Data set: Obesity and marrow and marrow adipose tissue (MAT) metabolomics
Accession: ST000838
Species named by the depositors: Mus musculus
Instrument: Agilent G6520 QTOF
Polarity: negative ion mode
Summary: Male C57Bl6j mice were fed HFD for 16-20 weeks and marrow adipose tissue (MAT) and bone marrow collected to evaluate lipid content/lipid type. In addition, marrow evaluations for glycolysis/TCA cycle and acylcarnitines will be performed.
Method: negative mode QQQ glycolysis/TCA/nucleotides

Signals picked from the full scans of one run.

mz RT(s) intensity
311.172 692 8.4e2
275.057 693 1.0e3
328.025 693 8.7e2
459.214 693 8.4e2
490.278 694 7.7e2
319.092 695 9.8e2
136.934 695 8.1e2
504.280 696 8.6e2
356.998 697 1.5e3
193.058 697 1.0e3
263.058 697 1.0e3
325.184 697 8.7e2
359.113 697 8.3e2
486.253 698 1.6e3
367.067 698 1.2e3
253.021 699 1.6e3
366.891 699 1.5e3
314.911 699 1.1e3
311.912 699 1.0e3
431.175 700 1.0e3
275.108 701 8.2e2
517.277 702 1.3e3
195.036 702 1.2e3
128.035 702 1.0e3
193.056 702 9.8e2
333.113 702 8.8e2
306.064 702 8.3e2
557.304 702 7.7e2
502.257 703 1.6e3
499.272 703 8.2e2
314.908 704 1.4e3
212.933 704 1.1e3
514.279 704 1.0e3
516.285 704 9.1e2
370.873 704 8.9e2
136.934 704 8.5e2
490.276 704 8.1e2
319.094 706 1.0e3
753.376 706 7.8e2
423.096 707 9.3e2
500.252 707 8.3e2
380.975 707 8.1e2
317.095 708 2.0e3
444.246 708 1.4e3
543.285 708 9.8e2
502.263 709 1.5e3
459.214 710 9.3e2
330.978 710 9.1e2
304.065 711 2.1e3
367.066 711 1.5e3
517.284 711 1.2e3
415.181 711 1.1e3
358.163 711 8.3e2
177.040 712 9.9e2
272.887 712 9.8e2
462.270 712 8.9e2
275.104 712 8.1e2
360.145 713 1.2e3
259.925 713 9.8e2
297.033 713 8.5e2
285.103 714 1.1e3
193.056 714 9.7e2
498.254 714 7.8e2
198.957 715 1.3e3
155.867 715 1.2e3
370.870 715 1.0e3
132.869 715 9.6e2
697.353 716 9.7e2
257.933 716 9.2e2
211.933 717 1.2e3
270.903 717 1.1e3
661.373 717 9.7e2
275.108 717 9.3e2
514.279 717 9.0e2
285.098 718 1.1e3
543.291 718 9.9e2
490.285 718 9.4e2
230.988 718 8.1e2
430.978 718 7.8e2
348.094 719 8.7e2
330.924 720 1.6e3
445.228 720 1.1e3
263.059 720 9.2e2
586.346 720 9.0e2
208.073 720 8.5e2
360.142 721 1.1e3
484.243 721 8.3e2
421.224 722 8.8e2
318.073 723 1.0e3
374.146 723 9.4e2
358.159 724 1.1e3
285.102 724 9.7e2
195.038 724 9.6e2
689.358 724 7.8e2
471.261 725 1.3e3
474.244 725 1.1e3
253.020 726 1.4e3
346.099 726 1.2e3
514.282 726 9.4e2
462.273 726 8.2e2
326.025 728 1.8e3
289.912 728 1.5e3
257.929 728 1.3e3
250.045 728 1.3e3
284.272 728 1.1e3
230.989 728 1.0e3
500.257 728 9.5e2
516.275 728 9.5e2
543.292 729 1.1e3
227.204 729 8.4e2
328.019 729 7.9e2
341.035 730 1.8e3
358.162 730 8.8e2
391.127 730 8.7e2
440.876 730 7.9e2
253.016 731 1.2e3
530.309 731 1.1e3
290.072 731 1.1e3
209.066 731 9.1e2
458.224 732 1.1e3
263.057 733 9.1e2
404.997 733 7.9e2
257.822 733 7.9e2
195.036 734 1.4e3
338.900 734 9.4e2
500.261 735 1.0e3
317.097 736 1.6e3
446.242 736 9.3e2
174.842 736 8.6e2
198.954 737 1.3e3
297.032 737 9.2e2
358.157 737 8.4e2
527.281 738 1.1e3
119.023 738 9.2e2
343.105 738 8.5e2
212.931 739 1.6e3
281.252 739 1.0e3
293.894 739 8.0e2
235.924 741 9.9e2
360.144 741 9.7e2
153.870 742 1.5e3
270.902 742 1.3e3
198.959 742 1.2e3
391.121 742 8.3e2
332.920 742 8.2e2
337.902 743 1.1e3
209.068 743 8.9e2
484.239 743 8.3e2
119.021 744 1.1e3
291.103 744 9.2e2
446.238 744 8.5e2
423.096 744 7.8e2
697.352 745 1.0e3
462.268 745 9.9e2
132.871 745 9.9e2
665.339 745 8.5e2
314.908 746 1.5e3
309.105 746 8.4e2
209.065 746 8.4e2
419.210 746 8.2e2
473.256 746 8.2e2
637.352 746 8.0e2
530.309 747 1.1e3
318.072 747 1.1e3
500.265 747 9.8e2
306.063 747 9.4e2
699.358 747 9.3e2
528.276 747 8.6e2
474.248 748 9.8e2
370.873 748 9.0e2
259.928 748 8.2e2
416.144 748 7.7e2
673.348 749 9.1e2
333.110 749 8.8e2
180.992 749 8.8e2
174.841 749 8.1e2
445.231 750 1.2e3
505.278 750 1.1e3
380.978 750 1.0e3
390.131 751 1.5e3
460.239 753 1.0e3
346.093 753 9.9e2
499.274 753 8.2e2
485.266 753 7.7e2
504.273 754 9.7e2
309.100 754 8.8e2
419.207 754 8.8e2
291.103 754 8.2e2
374.146 755 1.0e3
365.892 755 9.4e2
276.933 755 8.1e2
473.263 755 9.6e2
391.127 755 8.7e2
289.089 755 8.1e2
527.283 756 1.1e3
391.119 756 7.9e2
486.255 757 1.8e3
543.294 757 1.0e3
402.143 757 8.4e2
444.241 758 1.5e3
